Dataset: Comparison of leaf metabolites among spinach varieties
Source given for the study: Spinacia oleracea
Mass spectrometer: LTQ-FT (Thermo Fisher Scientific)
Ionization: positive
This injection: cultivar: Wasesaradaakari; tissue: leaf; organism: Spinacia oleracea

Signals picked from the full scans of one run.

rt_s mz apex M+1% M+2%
1564 142.097 2.7e4 - -
1566 376.033 3.3e4 16 24
1566 763.281 2.2e4 - -
1566 548.850 2.2e4 - -
1566 731.602 4.8e3 - -
1570 1028.928 1.7e4 173 -
1570 810.879 1.3e4 - -
1570 539.623 1.1e4 - -
1572 627.400 3.5e4 - -
1572 610.263 5.6e3 - -
1575 627.257 4.8e4 - -
1575 731.799 3.7e4 - -
1575 142.097 3.3e4 - -
1575 731.130 2.9e4 45 -
1575 548.976 1.4e4 - -
1575 470.357 1.3e4 - -
1575 304.641 6.3e3 - -
1577 627.114 4.4e4 - -
1577 1029.428 2.2e4 - -
1577 627.543 1.8e4 - -
1577 391.284 1.2e4 - -
1579 266.232 4.0e4 - -
1579 1029.595 2.0e4 - -
1579 912.657 1.3e4 - -
1581 912.370 2.1e4 - -
1581 1110.282 1.7e4 - -
1583 672.780 3.7e4 - -
1583 912.514 2.2e4 - -
1583 143.118 9.1e3 - -
1585 626.827 1.7e4 - -
1589 224.185 5.1e4 - -
1589 207.159 1.9e4 - -
1591 1110.712 1.9e4 - -
1591 810.434 9.1e3 - -
1593 1133.534 4.9e4 - -
1593 1029.094 3.2e4 - -
1593 809.395 8.3e3 - -
1596 970.994 1.8e4 - -
1598 1110.855 1.8e4 - -
1600 1110.569 2.7e4 - -
1600 1110.426 2.3e4 - -
1600 610.210 6.9e3 - -
1602 1384.636 4.7e4 - -
1602 249.206 1.7e4 - -
1605 1089.510 5.2e4 61 -
1605 1368.111 4.7e4 - -
1605 142.097 2.9e4 - -
1605 198.185 1.6e4 - -
1605 971.623 1.4e4 - -
1605 394.316 1.2e4 - -
1605 391.283 6.3e3 - -
1607 1302.090 2.2e4 - -
1607 863.444 1.8e4 - -
1610 1004.470 2.5e4 - -
1610 863.554 2.0e4 - -
1610 825.353 1.7e4 - -
1612 1103.527 4.0e4 59 -
1612 661.358 1.3e4 - -
1612 143.118 8.5e3 - -
1615 825.427 5.0e4 56 -
1615 266.232 3.9e4 - -
1615 957.468 3.8e4 64 -
1615 706.360 3.5e4 - -
1615 1235.497 1.0e4 - -
1616 260.542 3.1e4 - -
1618 540.066 2.9e4 - -
1618 173.698 1.5e4 - -
1620 1041.207 2.6e4 - -
1620 520.592 1.5e4 - -
1620 173.697 9.3e3 - -
1622 266.232 3.4e4 - -
1622 249.206 1.9e4 - -
1622 800.110 1.2e4 - -
1622 1041.233 8.8e3 - -
1622 142.098 5.1e3 - -
1624 260.549 5.0e4 - -
1624 142.097 3.2e4 - -
1624 647.666 2.7e4 - -
1624 521.062 2.3e4 - -
1624 394.327 1.3e4 - -
1624 521.050 1.3e4 - -
1624 380.024 5.0e3 - -
1626 706.817 3.2e4 - -
1626 776.898 2.5e4 - -
1626 198.185 1.1e4 - -
1628 707.000 2.1e4 - -
1628 971.371 2.1e4 - -
1628 777.499 1.8e4 - -
1628 1129.367 1.6e4 - -
1628 224.185 1.6e4 - -
1629 647.750 3.6e4 - -
1629 647.833 3.3e4 - -
1629 647.583 2.3e4 108 -
1629 863.331 2.3e4 - -
1629 362.076 1.9e4 - -
1629 863.109 1.6e4 - -
1631 706.362 4.4e4 - -
1631 777.099 3.7e4 - -
1631 970.995 2.9e4 - -
1631 971.121 2.2e4 - -
